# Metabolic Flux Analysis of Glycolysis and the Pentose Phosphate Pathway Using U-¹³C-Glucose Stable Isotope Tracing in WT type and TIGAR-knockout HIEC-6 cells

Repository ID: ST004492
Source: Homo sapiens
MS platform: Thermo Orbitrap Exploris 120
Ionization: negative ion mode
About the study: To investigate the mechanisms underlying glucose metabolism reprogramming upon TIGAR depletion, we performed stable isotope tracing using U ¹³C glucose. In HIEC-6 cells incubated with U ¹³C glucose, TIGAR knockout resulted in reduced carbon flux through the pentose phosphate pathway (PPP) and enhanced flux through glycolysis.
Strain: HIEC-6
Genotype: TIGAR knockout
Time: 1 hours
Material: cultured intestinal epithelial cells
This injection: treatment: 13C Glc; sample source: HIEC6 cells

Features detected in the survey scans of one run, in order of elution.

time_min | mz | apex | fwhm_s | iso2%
7.32 | 145.098 | 4.1e5 | 6 | -
7.33 | 117.929 | 1.5e6 | 2 | -
7.33 | 141.017 | 8.9e5 | 1 | -
7.33 | 176.895 | 8.4e5 | 2 | -
7.33 | 78.959 | 2.1e5 | 3 | -
7.33 | 135.895 | 9.0e5 | 4 | -
7.33 | 168.989 | 3.9e5 | 3 | -
7.33 | 218.852 | 3.9e5 | 53 | -
7.34 | 99.926 | 3.4e5 | 3 | -
7.35 | 199.851 | 3.9e5 | 10 | -
7.35 | 176.895 | 8.2e5 | 1 | -
7.36 | 141.017 | 8.0e5 | 2 | -
7.36 | 118.927 | 3.9e5 | 2 | -
7.36 | 117.929 | 1.5e6 | 2 | -
7.37 | 132.900 | 3.6e5 | 3 | -
7.37 | 135.895 | 7.7e5 | 2 | -
7.37 | 191.984 | 5.1e5 | 9 | -
7.38 | 99.926 | 3.4e5 | 3 | -
7.39 | 214.859 | 7.2e5 | 5 | -
7.40 | 168.989 | 4.0e5 | 5 | -
7.40 | 118.927 | 3.8e5 | 4 | -
7.40 | 296.829 | 2.1e5 | 37 | -
7.41 | 203.087 | 3.0e5 | 53 | -
7.42 | 337.796 | 1.8e5 | 18 | -
7.42 | 132.900 | 3.7e5 | 2 | -
7.43 | 99.926 | 3.4e5 | 3 | -
7.43 | 176.895 | 6.7e5 | 3 | -
7.43 | 137.892 | 2.7e5 | 6 | -
7.43 | 237.871 | 1.9e5 | 21 | -
7.44 | 158.939 | 8.0e5 | 1 | -
7.44 | 192.911 | 7.6e5 | 4 | -
7.45 | 117.929 | 1.4e6 | 2 | -
7.45 | 135.895 | 8.3e5 | 2 | -
7.45 | 199.851 | 3.8e5 | 3 | -
7.46 | 340.796 | 2.6e5 | 22 | -
7.46 | 338.795 | 1.9e5 | 19 | -
7.46 | 240.871 | 2.8e5 | 60 | -
7.47 | 118.927 | 3.8e5 | 4 | -
7.47 | 117.929 | 1.4e6 | 1 | -
7.48 | 176.895 | 6.8e5 | 1 | -
7.48 | 99.926 | 3.3e5 | 2 | -
7.48 | 168.989 | 4.0e5 | 3 | -
7.49 | 158.939 | 8.2e5 | 1 | -
7.49 | 295.831 | 7.7e5 | 47 | -
7.49 | 276.821 | 3.3e5 | 43 | -
7.50 | 292.837 | 3.0e5 | 46 | -
7.50 | 191.984 | 4.8e5 | 2 | -
7.51 | 117.929 | 1.5e6 | 4 | -
7.51 | 214.859 | 7.3e5 | 9 | -
7.51 | 99.926 | 3.5e5 | 2 | -
7.52 | 141.017 | 9.4e5 | 12 | -
7.52 | 118.927 | 3.8e5 | 3 | -
7.52 | 238.870 | 2.0e5 | 37 | -
7.53 | 233.867 | 2.1e5 | 102 | -
7.53 | 192.911 | 6.8e5 | 6 | -
7.53 | 99.926 | 3.4e5 | 2 | -
7.55 | 117.929 | 1.4e6 | 1 | -
7.55 | 191.984 | 4.8e5 | 5 | -
7.56 | 168.989 | 4.2e5 | 1 | -
7.57 | 176.895 | 6.4e5 | 6 | -
7.58 | 137.892 | 2.8e5 | 9 | -
7.58 | 168.989 | 3.6e5 | 2 | -
7.58 | 118.927 | 3.5e5 | 4 | -
7.59 | 238.836 | 2.3e5 | 112 | -
7.59 | 117.929 | 1.4e6 | 1 | -
7.59 | 158.939 | 8.9e5 | 5 | -
7.59 | 214.859 | 6.5e5 | 5 | -
7.59 | 99.926 | 3.2e5 | 5 | -
7.60 | 192.912 | 6.3e5 | 2 | -
7.61 | 132.900 | 4.0e5 | 9 | -
7.64 | 117.929 | 1.4e6 | 3 | -
7.64 | 176.895 | 5.4e5 | 3 | -
7.65 | 99.926 | 3.4e5 | 4 | -
7.66 | 117.929 | 1.3e6 | 2 | -
7.66 | 191.984 | 4.6e5 | 9 | -
7.66 | 118.927 | 3.5e5 | 1 | -
7.66 | 192.911 | 6.4e5 | 4 | -
7.66 | 158.939 | 8.5e5 | 2 | -
7.66 | 199.851 | 3.5e5 | 17 | -
7.67 | 168.989 | 4.0e5 | 6 | -
7.70 | 135.895 | 8.0e5 | 7 | -
7.70 | 118.927 | 3.7e5 | 3 | -
7.70 | 168.989 | 3.7e5 | 1 | -
7.71 | 214.859 | 6.2e5 | 8 | -
7.71 | 117.929 | 1.4e6 | 2 | -
7.72 | 192.911 | 6.1e5 | 11 | -
7.74 | 141.017 | 9.8e5 | 18 | -
7.75 | 114.934 | 6.5e5 | 3 | -
7.75 | 99.926 | 3.0e5 | 3 | -
7.76 | 168.989 | 4.1e5 | 5 | -
7.76 | 118.927 | 3.9e5 | 3 | -
7.76 | 137.892 | 2.8e5 | 10 | -
7.76 | 201.025 | 2.0e5 | 7 | -
7.76 | 120.032 | 1.8e5 | 34 | -
7.76 | 176.895 | 5.2e5 | 1 | -
7.77 | 176.895 | 5.7e5 | 8 | -
7.79 | 114.934 | 6.0e5 | 7 | -
7.79 | 191.984 | 4.3e5 | 2 | -
7.80 | 158.939 | 8.9e5 | 5 | -
7.80 | 99.926 | 3.1e5 | 1 | -
7.81 | 117.929 | 1.4e6 | 3 | -
7.81 | 135.895 | 8.1e5 | 2 | -
7.81 | 118.927 | 3.3e5 | 2 | -
7.82 | 78.959 | 2.0e5 | 40 | -
7.83 | 168.989 | 4.2e5 | 4 | -
7.83 | 99.926 | 3.2e5 | 4 | -
7.84 | 135.895 | 7.2e5 | 2 | -
7.85 | 158.939 | 8.8e5 | 2 | -
7.85 | 137.892 | 2.5e5 | 3 | -
7.86 | 117.929 | 1.3e6 | 4 | -
7.87 | 132.900 | 3.4e5 | 3 | -
7.87 | 135.895 | 8.4e5 | 6 | -
7.87 | 118.927 | 3.4e5 | 1 | -
7.88 | 114.934 | 5.9e5 | 1 | -
7.88 | 191.984 | 4.3e5 | 6 | -
7.89 | 132.900 | 3.5e5 | 1 | -
7.89 | 137.892 | 2.8e5 | 5 | -
7.90 | 99.926 | 2.9e5 | 2 | -
7.90 | 158.939 | 7.8e5 | 2 | -
7.90 | 114.934 | 6.0e5 | 3 | -
7.90 | 199.851 | 2.9e5 | 8 | -
7.90 | 132.900 | 3.6e5 | 5 | -
7.90 | 118.927 | 3.3e5 | 3 | -
7.91 | 192.911 | 5.6e5 | 5 | -
7.92 | 117.929 | 1.3e6 | 4 | -
7.92 | 158.939 | 8.2e5 | 1 | -
7.93 | 176.895 | 4.5e5 | 2 | -
7.94 | 114.934 | 5.9e5 | 2 | -
7.94 | 99.926 | 2.9e5 | 2 | -
7.95 | 117.929 | 1.3e6 | 1 | -
7.96 | 118.927 | 3.4e5 | 2 | -
7.96 | 137.892 | 2.5e5 | 3 | -
7.97 | 176.895 | 4.6e5 | 3 | -
7.98 | 191.984 | 3.8e5 | 2 | -
7.98 | 141.017 | 7.2e5 | 2 | -
7.99 | 99.926 | 3.1e5 | 2 | -
7.99 | 132.900 | 3.9e5 | 2 | -
7.99 | 211.929 | 2.2e5 | 56 | -
7.99 | 177.903 | 1.8e5 | 28 | -
8.00 | 99.926 | 2.5e5 | 1 | -
8.01 | 137.892 | 2.3e5 | 3 | -
8.02 | 141.017 | 9.9e5 | 10 | -
8.02 | 114.934 | 6.1e5 | 6 | -
8.02 | 118.927 | 3.6e5 | 5 | -
8.02 | 201.026 | 1.8e5 | 42 | -
8.04 | 132.900 | 3.6e5 | 2 | -
8.05 | 117.929 | 1.3e6 | 1 | -
8.05 | 135.895 | 7.7e5 | 8 | -
8.05 | 191.984 | 3.9e5 | 14 | -
8.05 | 176.896 | 4.0e5 | 2 | -
8.05 | 78.959 | 1.7e5 | 4 | -
8.06 | 192.911 | 5.2e5 | 7 | -
8.06 | 137.892 | 2.6e5 | 6 | -
8.08 | 158.939 | 9.1e5 | 3 | -
8.08 | 99.926 | 3.0e5 | 5 | -
8.09 | 117.929 | 1.3e6 | 2 | -
8.09 | 211.929 | 2.1e5 | 11 | -
8.11 | 118.927 | 3.3e5 | 3 | -
8.12 | 117.929 | 1.3e6 | 3 | -
8.12 | 192.911 | 4.9e5 | 8 | -
8.12 | 158.939 | 8.2e5 | 2 | -
8.12 | 132.900 | 3.3e5 | 3 | -
8.14 | 135.895 | 7.3e5 | 1 | -
8.14 | 114.934 | 6.5e5 | 10 | -
8.15 | 137.892 | 2.5e5 | 3 | -
8.16 | 117.929 | 1.3e6 | 1 | -
8.17 | 158.939 | 8.3e5 | 3 | -
8.17 | 132.900 | 3.5e5 | 3 | -
8.18 | 195.906 | 1.3e6 | 8 | -
8.18 | 117.929 | 1.2e6 | 2 | -
8.18 | 176.895 | 4.2e5 | 2 | -
8.18 | 99.926 | 2.9e5 | 6 | -
8.18 | 141.017 | 9.2e5 | 35 | -
8.18 | 116.930 | 1.9e5 | 1 | -
8.18 | 120.032 | 1.8e5 | 20 | -
8.19 | 135.895 | 7.4e5 | 3 | -
8.19 | 118.927 | 3.4e5 | 4 | -
8.21 | 117.929 | 1.2e6 | 1 | -
8.22 | 135.895 | 7.7e5 | 4 | -
8.23 | 117.929 | 1.2e6 | 5 | -
8.24 | 192.911 | 4.5e5 | 2 | -
8.24 | 132.900 | 2.9e5 | 2 | -
8.25 | 118.927 | 2.9e5 | 2 | -
8.26 | 158.939 | 8.5e5 | 3 | -
8.26 | 191.984 | 3.2e5 | 4 | -
8.27 | 99.926 | 2.8e5 | 4 | -
8.28 | 158.939 | 8.1e5 | 1 | -
8.28 | 132.900 | 3.3e5 | 2 | -
8.29 | 192.911 | 4.1e5 | 5 | -
8.29 | 118.927 | 3.0e5 | 2 | -
8.30 | 234.976 | 1.8e6 | 3 | -
8.30 | 158.939 | 8.6e5 | 7 | -
8.30 | 114.934 | 5.6e5 | 4 | -
8.31 | 135.895 | 7.3e5 | 2 | -
8.32 | 117.929 | 1.2e6 | 3 | -
8.32 | 191.984 | 3.1e5 | 3 | -
8.32 | 137.892 | 2.6e5 | 1 | -
8.32 | 132.900 | 3.2e5 | 2 | -
8.32 | 211.929 | 2.2e5 | 31 | -
8.33 | 209.155 | 1.9e5 | 9 | -
